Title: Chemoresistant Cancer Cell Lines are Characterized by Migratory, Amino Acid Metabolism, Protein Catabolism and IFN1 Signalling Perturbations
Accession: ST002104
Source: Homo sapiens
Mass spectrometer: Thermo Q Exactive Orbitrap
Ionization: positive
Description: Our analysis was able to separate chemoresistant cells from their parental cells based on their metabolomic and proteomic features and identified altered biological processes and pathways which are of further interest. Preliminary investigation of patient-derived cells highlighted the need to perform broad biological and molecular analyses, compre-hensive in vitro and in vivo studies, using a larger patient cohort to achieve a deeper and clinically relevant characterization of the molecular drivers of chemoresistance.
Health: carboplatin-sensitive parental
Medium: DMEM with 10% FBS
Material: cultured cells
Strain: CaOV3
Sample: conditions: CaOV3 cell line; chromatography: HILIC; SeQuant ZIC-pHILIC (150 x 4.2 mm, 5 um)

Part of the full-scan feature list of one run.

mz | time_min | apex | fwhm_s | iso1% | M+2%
354.0772 | 13.82 | 9.3e6 | 16 | - | -
332.5622 | 13.82 | 8.8e6 | 23 | - | -
258.1384 | 13.85 | 1.9e7 | 19 | - | -
258.0650 | 13.85 | 1.5e7 | 8 | - | -
302.0741 | 13.86 | 3.2e7 | 17 | 12 | -
104.1069 | 13.86 | 1.3e7 | 17 | - | -
282.0969 | 13.88 | 1.6e7 | 20 | - | -
125.0001 | 13.88 | 1.1e7 | 18 | - | -
258.0729 | 13.88 | 1.1e7 | 15 | - | -
538.1985 | 13.88 | 9.1e6 | 11 | - | -
258.1325 | 13.89 | 1.4e7 | 16 | - | -
258.1554 | 13.91 | 1.0e7 | 10 | - | -
258.0876 | 13.92 | 2.5e7 | 15 | - | -
258.0567 | 13.92 | 1.2e7 | 8 | - | -
365.2031 | 14.00 | 8.2e6 | 15 | 20 | -
318.1295 | 14.04 | 1.0e8 | 15 | 14 | 3
205.0684 | 14.04 | 9.6e7 | 15 | 7 | -
184.0735 | 14.04 | 2.1e7 | 38 | - | -
309.1291 | 14.13 | 6.4e8 | 13 | 12 | 3
353.0931 | 14.13 | 3.2e7 | 15 | - | -
106.9718 | 14.13 | 8.4e6 | 84 | - | -
170.0925 | 14.13 | 8.1e6 | 19 | - | -
331.1111 | 14.15 | 2.4e8 | 12 | 12 | 2
234.0771 | 14.15 | 3.5e7 | 15 | - | -
147.0764 | 14.15 | 1.1e7 | 13 | - | -
291.1188 | 14.15 | 1.1e7 | 13 | 14 | -
391.1018 | 14.15 | 9.8e6 | 15 | 18 | -
521.0587 | 14.15 | 9.6e6 | 15 | 16 | -
413.0835 | 14.15 | 8.2e6 | 15 | - | -
375.0750 | 14.16 | 1.6e7 | 14 | 14 | -
543.0404 | 14.16 | 7.4e6 | 15 | 17 | -
202.0688 | 14.21 | 1.8e7 | 13 | 8 | -
212.9359 | 14.21 | 1.1e7 | 66 | - | -
284.0799 | 14.22 | 1.4e7 | 14 | 11 | -
402.8824 | 14.22 | 1.3e7 | 32 | - | -
252.9284 | 14.22 | 1.2e7 | 39 | - | -
716.8296 | 14.22 | 9.6e6 | 27 | - | -
442.9011 | 14.22 | 7.5e6 | 31 | - | -
570.8476 | 14.22 | 7.3e6 | 29 | - | -
318.9000 | 14.25 | 2.7e7 | 34 | - | -
380.9003 | 14.25 | 2.2e7 | 35 | - | -
274.9353 | 14.25 | 9.0e6 | 64 | - | -
274.9104 | 14.27 | 3.5e7 | 34 | - | -
296.9182 | 14.27 | 3.2e7 | 49 | - | -
526.8840 | 14.27 | 2.3e7 | 34 | 8 | -
380.8747 | 14.27 | 1.2e7 | 25 | - | -
632.8475 | 14.27 | 1.1e7 | 29 | 11 | -
694.8475 | 14.27 | 1.0e7 | 30 | - | -
486.8672 | 14.27 | 9.1e6 | 30 | 9 | -
128.9537 | 14.29 | 2.7e8 | 79 | - | -
168.9462 | 14.29 | 7.1e7 | 64 | 2 | -
234.9179 | 14.29 | 6.7e7 | 54 | - | -
340.8818 | 14.29 | 2.0e7 | 32 | - | -
548.8660 | 14.29 | 1.4e7 | 30 | - | -
464.8832 | 14.29 | 1.3e7 | 31 | - | -
610.8654 | 14.29 | 1.2e7 | 30 | - | -
90.0551 | 14.29 | 8.3e6 | 5 | - | -
424.8640 | 14.29 | 8.0e6 | 28 | - | -
446.8457 | 14.29 | 7.9e6 | 25 | - | -
358.9184 | 14.30 | 1.4e7 | 58 | - | -
132.1184 | 14.33 | 8.1e6 | 11 | - | -
133.0802 | 14.35 | 1.3e8 | 18 | 10 | -
132.0873 | 14.36 | 1.9e7 | 19 | - | -
132.0373 | 14.36 | 9.2e6 | 16 | - | -
133.0740 | 14.38 | 2.9e7 | 18 | - | -
90.0551 | 14.38 | 1.2e7 | 5 | - | -
701.4932 | 14.38 | 1.2e7 | 82 | 41 | 16
216.0334 | 14.38 | 7.7e6 | 12 | - | -
132.0769 | 14.39 | 2.8e9 | 18 | - | -
176.0407 | 14.39 | 1.1e7 | 13 | - | -
263.1463 | 14.41 | 2.7e7 | 9 | 7 | -
622.9646 | 14.41 | 8.5e6 | 15 | 16 | -
154.0589 | 14.42 | 8.7e7 | 13 | 4 | -
136.0483 | 14.42 | 2.4e7 | 14 | 6 | -
226.9047 | 14.42 | 1.5e7 | 20 | - | -
292.8763 | 14.42 | 1.1e7 | 19 | - | -
270.8946 | 14.45 | 8.3e6 | 21 | - | -
186.9123 | 14.47 | 1.2e7 | 24 | - | -
132.0603 | 14.47 | 1.0e7 | 7 | - | -
190.0712 | 14.48 | 8.1e6 | 15 | - | -
309.0171 | 14.51 | 8.5e6 | 19 | - | -
383.1161 | 14.53 | 1.6e7 | 41 | - | -
212.0532 | 14.53 | 1.4e7 | 12 | 9 | -
225.0347 | 14.53 | 1.1e7 | 22 | 8 | -
90.0552 | 14.53 | 8.4e6 | 5 | - | -
475.3258 | 14.54 | 2.2e7 | 85 | 33 | -
200.0409 | 14.54 | 7.9e6 | 16 | 7 | -
129.0661 | 14.56 | 1.7e8 | 12 | 5 | -
162.9512 | 14.57 | 8.0e6 | 22 | - | -
244.8709 | 14.57 | 7.5e6 | 42 | - | -
110.0715 | 14.60 | 8.8e6 | 12 | 9 | -
203.0529 | 14.62 | 2.6e8 | 27 | 6 | -
156.0770 | 14.62 | 1.7e8 | 13 | 7 | -
244.0793 | 14.62 | 1.6e7 | 22 | 9 | -
178.0590 | 14.65 | 3.9e7 | 18 | 7 | -
212.0953 | 14.65 | 1.4e7 | 33 | 8 | -
230.0959 | 14.66 | 9.6e6 | 11 | 10 | -
120.0657 | 14.68 | 1.7e8 | 14 | 5 | -
234.0772 | 14.68 | 1.9e7 | 18 | 9 | -
260.0742 | 14.68 | 1.4e7 | 20 | - | -
102.0552 | 14.68 | 1.2e7 | 14 | 5 | -
290.0847 | 14.68 | 8.6e6 | 13 | - | -
252.0778 | 14.68 | 8.0e6 | 11 | 14 | -
90.0552 | 14.71 | 5.9e7 | 14 | 4 | -
164.0296 | 14.71 | 3.4e7 | 15 | 5 | -
146.0926 | 14.73 | 4.1e7 | 15 | 5 | -
221.9882 | 14.73 | 1.1e7 | 15 | - | -
184.0414 | 14.83 | 8.5e6 | 9 | - | -
330.0730 | 14.86 | 4.0e7 | 15 | 13 | 4
374.0367 | 14.86 | 1.5e7 | 15 | 14 | 6
184.0735 | 14.88 | 2.1e9 | 19 | 6 | 1
206.0554 | 14.88 | 3.6e8 | 18 | 6 | 1
308.0911 | 14.88 | 8.2e7 | 15 | 12 | -
352.0549 | 14.88 | 1.8e7 | 15 | 13 | -
264.0137 | 14.88 | 9.6e6 | 18 | - | -
124.9997 | 14.88 | 7.6e6 | 16 | - | -
431.9956 | 14.88 | 7.5e6 | 14 | - | -
386.1187 | 14.89 | 3.5e7 | 15 | 13 | -
367.1394 | 14.89 | 3.0e7 | 12 | 12 | 3
494.8433 | 14.97 | 1.1e7 | 20 | - | -
184.0869 | 14.97 | 8.3e6 | 22 | - | -
496.8406 | 14.97 | 7.7e6 | 17 | 20 | 30
492.8460 | 14.97 | 7.6e6 | 22 | - | -
320.9668 | 14.98 | 1.9e7 | 24 | - | -
376.9284 | 14.98 | 1.7e7 | 21 | 10 | 95
381.1033 | 15.00 | 1.6e7 | 11 | 15 | -
499.0337 | 15.01 | 7.5e6 | 15 | 19 | 78
198.0375 | 15.03 | 3.5e7 | 10 | 7 | -
318.9698 | 15.03 | 2.9e7 | 23 | 8 | -
176.0555 | 15.03 | 2.2e7 | 10 | 9 | -
261.0113 | 15.03 | 1.2e7 | 23 | 9 | -
429.0626 | 15.09 | 1.2e7 | 10 | 12 | 32
417.0502 | 15.10 | 7.9e6 | 10 | 20 | 31
147.0766 | 15.12 | 1.2e9 | 15 | 6 | 1
130.0501 | 15.12 | 4.3e8 | 15 | 6 | 1
169.0586 | 15.12 | 1.6e8 | 14 | 5 | 1
359.0913 | 15.12 | 1.1e7 | 9 | 10 | -
151.0479 | 15.12 | 9.6e6 | 14 | - | -
101.0712 | 15.12 | 9.5e6 | 14 | - | -
152.0319 | 15.12 | 9.0e6 | 13 | - | -
148.0735 | 15.12 | 8.9e6 | 14 | - | -
146.1177 | 15.12 | 7.6e6 | 11 | - | -
191.0405 | 15.13 | 9.8e7 | 14 | 7 | -
306.9575 | 15.13 | 1.6e7 | 14 | - | -
308.9546 | 15.13 | 1.2e7 | 13 | 7 | 14
250.9960 | 15.13 | 9.9e6 | 13 | - | -
366.9131 | 15.13 | 9.6e6 | 13 | 8 | 34
248.9990 | 15.15 | 2.6e7 | 14 | - | -
364.9160 | 15.15 | 9.5e6 | 15 | - | -
90.0552 | 15.19 | 1.1e7 | 6 | - | -
148.0606 | 15.24 | 1.1e8 | 7 | 7 | 1
192.0245 | 15.24 | 3.2e7 | 9 | 7 | -
214.0063 | 15.24 | 1.9e7 | 9 | 7 | -
238.8548 | 15.24 | 7.9e6 | 37 | - | -
122.0714 | 15.25 | 8.8e7 | 5 | 7 | -
271.9648 | 15.25 | 2.2e7 | 9 | 6 | 35
140.0820 | 15.25 | 1.6e7 | 4 | - | -
139.0980 | 15.25 | 1.5e7 | 4 | - | -
285.2412 | 15.25 | 1.3e7 | 5 | 34 | -
249.9830 | 15.25 | 1.2e7 | 9 | - | -
118.1228 | 15.25 | 9.8e6 | 4 | - | -
130.1592 | 15.25 | 9.6e6 | 5 | - | -
329.9235 | 15.25 | 8.9e6 | 9 | - | -
163.0980 | 15.25 | 8.8e6 | 4 | - | -
120.9406 | 15.25 | 8.6e6 | 45 | - | -
236.8578 | 15.25 | 7.9e6 | 39 | - | -
265.1117 | 15.27 | 3.6e8 | 4 | 13 | 4
144.0479 | 15.27 | 3.1e7 | 5 | - | -
178.8991 | 15.27 | 1.1e7 | 48 | - | -
104.1072 | 15.28 | 1.3e9 | 5 | 6 | -
152.0707 | 15.28 | 1.8e7 | 4 | - | -
432.6938 | 15.30 | 9.3e6 | 29 | - | -
314.7794 | 15.32 | 2.3e7 | 28 | - | -
374.7350 | 15.32 | 9.3e6 | 27 | - | -
137.0711 | 15.33 | 1.1e9 | 5 | 8 | -
138.0684 | 15.33 | 7.6e6 | 5 | - | -
256.8208 | 15.36 | 2.3e7 | 27 | - | -
138.9066 | 15.39 | 3.3e7 | 27 | - | -
198.8624 | 15.41 | 3.1e7 | 28 | - | -
140.9036 | 15.41 | 2.3e7 | 27 | - | -
196.8653 | 15.42 | 3.0e7 | 28 | - | -
254.8237 | 15.42 | 1.8e7 | 27 | - | -
316.7764 | 15.42 | 1.5e7 | 28 | - | -
312.7824 | 15.42 | 1.4e7 | 28 | - | -
372.7380 | 15.42 | 1.1e7 | 29 | - | -
200.8594 | 15.42 | 9.9e6 | 28 | - | -
430.6967 | 15.42 | 8.4e6 | 29 | - | -
258.8178 | 15.44 | 1.1e7 | 28 | - | -
277.1394 | 15.68 | 7.5e6 | 8 | 11 | -
147.0766 | 15.74 | 2.7e7 | 55 | 6 | -
351.2505 | 15.74 | 1.8e7 | 38 | 44 | -
475.3258 | 15.74 | 1.6e7 | 46 | - | -
130.0500 | 15.74 | 1.2e7 | 56 | 6 | -
186.9123 | 15.76 | 7.7e6 | 7 | - | -
226.9048 | 15.77 | 8.2e6 | 6 | - | -
159.0766 | 15.77 | 7.5e6 | 11 | 9 | -
118.0613 | 15.79 | 1.1e8 | 11 | 3 | -
176.1032 | 15.79 | 2.6e7 | 12 | 6 | -
128.9537 | 15.80 | 1.6e8 | 26 | - | -
169.9861 | 15.82 | 2.0e7 | 14 | 3 | 5
168.9462 | 15.83 | 3.1e7 | 25 | - | -
296.9183 | 15.83 | 9.9e6 | 26 | - | -
209.9786 | 15.83 | 8.4e6 | 13 | - | -
126.0222 | 15.85 | 2.5e7 | 15 | 3 | 5
148.0040 | 15.85 | 1.7e7 | 14 | 3 | 6
159.9959 | 15.86 | 1.2e7 | 12 | - | -
156.0769 | 15.88 | 7.9e7 | 66 | 7 | -
106.0501 | 15.88 | 5.1e7 | 13 | 4 | 1
171.9959 | 15.88 | 8.2e6 | 12 | 4 | -
150.0140 | 15.89 | 1.6e7 | 12 | 3 | -
255.9781 | 15.89 | 9.6e6 | 13 | 6 | -
146.0272 | 15.94 | 1.7e7 | 16 | - | -
192.0327 | 16.00 | 1.2e8 | 16 | 6 | 4
234.9179 | 16.02 | 2.1e7 | 26 | - | -
214.0147 | 16.02 | 1.7e7 | 15 | 6 | 5
274.9104 | 16.03 | 8.8e6 | 25 | 4 | -
234.0772 | 16.29 | 1.9e7 | 43 | 8 | -
148.0606 | 16.29 | 8.4e6 | 34 | 8 | -
144.9277 | 16.31 | 1.3e7 | 26 | - | -
206.0555 | 16.31 | 8.5e6 | 46 | - | -
184.0736 | 16.37 | 7.1e7 | 56 | 6 | -
332.0953 | 16.37 | 3.3e7 | 11 | 13 | 2
132.1021 | 16.37 | 1.2e7 | 392 | - | -
308.0911 | 16.37 | 8.7e6 | 57 | - | -
310.1133 | 16.38 | 9.8e7 | 12 | 12 | 3
212.0953 | 16.38 | 6.0e7 | 47 | 8 | 1
348.0691 | 16.43 | 2.4e7 | 10 | 12 | 7
160.9015 | 16.56 | 1.9e7 | 38 | - | -
250.0510 | 16.73 | 3.0e7 | 116 | - | -
337.1716 | 16.91 | 7.1e8 | 15 | 14 | 2
309.1656 | 16.91 | 7.8e7 | 15 | 14 | 2
347.1216 | 16.91 | 1.0e7 | 15 | 16 | 10
295.1499 | 17.02 | 7.4e6 | 17 | 12 | -
276.8315 | 17.08 | 1.3e7 | 56 | - | -
176.8754 | 17.12 | 1.1e8 | 65 | - | -
376.7878 | 17.15 | 1.1e7 | 52 | 6 | 44
232.8418 | 17.15 | 1.0e7 | 55 | - | -
338.8320 | 17.17 | 9.0e6 | 56 | - | -
438.7885 | 17.17 | 9.0e6 | 50 | - | -
314.7874 | 17.18 | 1.1e7 | 52 | - | -
638.7007 | 17.20 | 7.5e6 | 43 | 10 | -
343.0536 | 17.21 | 1.0e8 | 12 | 12 | 8
305.0979 | 17.21 | 8.0e7 | 12 | 13 | 3
178.8735 | 17.21 | 2.3e7 | 65 | - | -
381.0096 | 17.21 | 9.4e6 | 12 | 12 | 16
148.0605 | 17.21 | 8.3e6 | 12 | 7 | -
94.9298 | 17.23 | 3.9e7 | 75 | - | -
613.1589 | 17.38 | 4.5e7 | 15 | 25 | 12
651.1151 | 17.38 | 1.2e7 | 15 | 28 | 22
307.0833 | 17.40 | 4.2e7 | 15 | 26 | -
388.1097 | 17.49 | 1.2e7 | 31 | 32 | -
194.1025 | 17.70 | 3.2e7 | 32 | - | -
491.2998 | 17.71 | 1.1e7 | 105 | - | -
176.0919 | 17.71 | 9.5e6 | 30 | 9 | -
775.2113 | 17.76 | 1.0e7 | 17 | - | -
230.9902 | 18.77 | 1.2e7 | 7 | 8 | 8
324.8456 | 18.83 | 1.3e7 | 132 | - | -
235.9130 | 18.84 | 4.5e7 | 163 | - | -
453.3437 | 18.84 | 4.0e7 | 250 | 27 | 5
679.5110 | 18.84 | 9.7e6 | 288 | 45 | -
144.9823 | 18.86 | 2.0e8 | 211 | 4 | 47
103.9555 | 18.90 | 1.0e7 | 166 | - | -
308.0910 | 18.92 | 1.0e7 | 16 | 11 | -
156.0769 | 18.99 | 2.1e7 | 71 | 7 | -
250.0510 | 19.01 | 1.6e7 | 37 | 9 | 12
205.1548 | 19.08 | 8.7e6 | 23 | - | -
237.9112 | 19.15 | 1.0e7 | 161 | 7 | -
322.8473 | 19.15 | 9.2e6 | 135 | - | -
341.2625 | 19.18 | 9.5e6 | 190 | - | -
470.3704 | 19.18 | 8.1e6 | 308 | - | -
233.9149 | 19.30 | 5.0e7 | 163 | - | -
227.1755 | 19.30 | 3.9e7 | 228 | 13 | -
118.0865 | 19.40 | 1.0e7 | 387 | - | -
340.2594 | 19.48 | 8.4e7 | 206 | 41 | -
373.2333 | 19.48 | 1.1e7 | 220 | - | -
309.1656 | 20.14 | 1.8e7 | 6 | 15 | 2
360.0327 | 20.17 | 1.9e7 | 13 | 13 | 8
308.0911 | 20.17 | 1.4e7 | 16 | 14 | 5
212.0952 | 20.20 | 9.8e7 | 53 | - | -
304.0663 | 20.22 | 1.3e7 | 8 | 16 | 3
339.1035 | 20.22 | 7.9e6 | 7 | 15 | -
322.0767 | 20.23 | 3.7e8 | 7 | 12 | 3
660.1731 | 20.23 | 1.7e7 | 7 | 28 | 7
367.1346 | 20.23 | 1.2e7 | 9 | 17 | -
665.1286 | 20.25 | 4.3e7 | 9 | 25 | 8
344.0586 | 20.28 | 3.3e7 | 14 | - | -
213.0989 | 20.29 | 7.6e6 | 53 | - | -
175.1443 | 20.31 | 4.1e7 | 12 | 8 | -
203.1504 | 20.51 | 9.3e7 | 17 | 9 | 8
189.1599 | 20.64 | 7.6e7 | 13 | 10 | 1
265.1118 | 20.74 | 8.7e6 | 234 | - | -
133.0973 | 21.04 | 7.7e7 | 12 | 5 | -
246.1812 | 21.04 | 6.4e7 | 11 | 12 | 1
116.0708 | 21.06 | 3.2e7 | 14 | 6 | -
115.0868 | 21.06 | 8.4e6 | 13 | 7 | -
161.1286 | 21.28 | 2.1e7 | 13 | 8 | -
251.1602 | 21.35 | 2.7e7 | 15 | - | -
343.1447 | 21.66 | 8.8e6 | 57 | 30 | -
147.1129 | 21.74 | 6.8e8 | 16 | 6 | -
130.0864 | 21.74 | 1.4e8 | 16 | 7 | -
293.2184 | 21.74 | 1.8e7 | 17 | 14 | -
191.1028 | 21.74 | 1.6e7 | 15 | 9 | -
219.1088 | 22.92 | 1.3e7 | 20 | 8 | -
349.2306 | 22.95 | 7.6e6 | 18 | 15 | -
175.1191 | 22.97 | 6.9e8 | 25 | 7 | -
189.1348 | 23.35 | 9.6e6 | 25 | 8 | -
130.9667 | 27.02 | 1.4e7 | 10 | 4 | 48
212.0952 | 27.05 | 1.3e8 | 207 | 8 | 4
308.0911 | 27.05 | 2.8e7 | 11 | 12 | 4
288.2533 | 27.16 | 7.8e6 | 26 | 20 | -
276.1958 | 27.17 | 8.7e6 | 26 | - | -
453.3437 | 27.46 | 5.3e8 | 37 | - | -
227.1754 | 27.46 | 2.5e8 | 42 | 13 | -
470.3703 | 27.46 | 1.9e8 | 36 | 29 | -
472.3764 | 27.52 | 9.3e6 | 35 | 18 | -
453.8453 | 27.54 | 1.0e7 | 42 | - | -
679.5109 | 27.55 | 2.2e8 | 36 | 42 | 10
454.3468 | 27.55 | 1.4e8 | 37 | 16 | 2
696.5376 | 27.55 | 5.8e7 | 35 | 40 | 10
340.2594 | 27.76 | 2.7e8 | 45 | 41 | -
145.0047 | 28.74 | 7.8e6 | 8 | - | -
144.9939 | 28.86 | 1.3e7 | 107 | - | -
105.9537 | 28.89 | 3.4e7 | 101 | - | -
103.9555 | 28.95 | 7.0e7 | 46 | - | -
144.9823 | 28.98 | 1.4e9 | 117 | 4 | 45
121.9664 | 29.01 | 1.3e7 | 91 | - | -
145.9792 | 29.03 | 1.1e7 | 98 | - | -
144.9701 | 29.03 | 8.4e6 | 87 | - | -
144.9913 | 29.04 | 1.7e7 | 90 | - | -
146.9896 | 29.06 | 8.7e6 | 62 | - | -
145.0029 | 29.09 | 8.1e6 | 5 | - | -
103.9555 | 29.21 | 6.3e7 | 52 | - | -
144.9623 | 29.50 | 8.2e6 | 15 | - | -
145.0027 | 29.69 | 7.6e6 | 9 | - | -
144.9613 | 29.77 | 8.5e6 | 8 | - | -
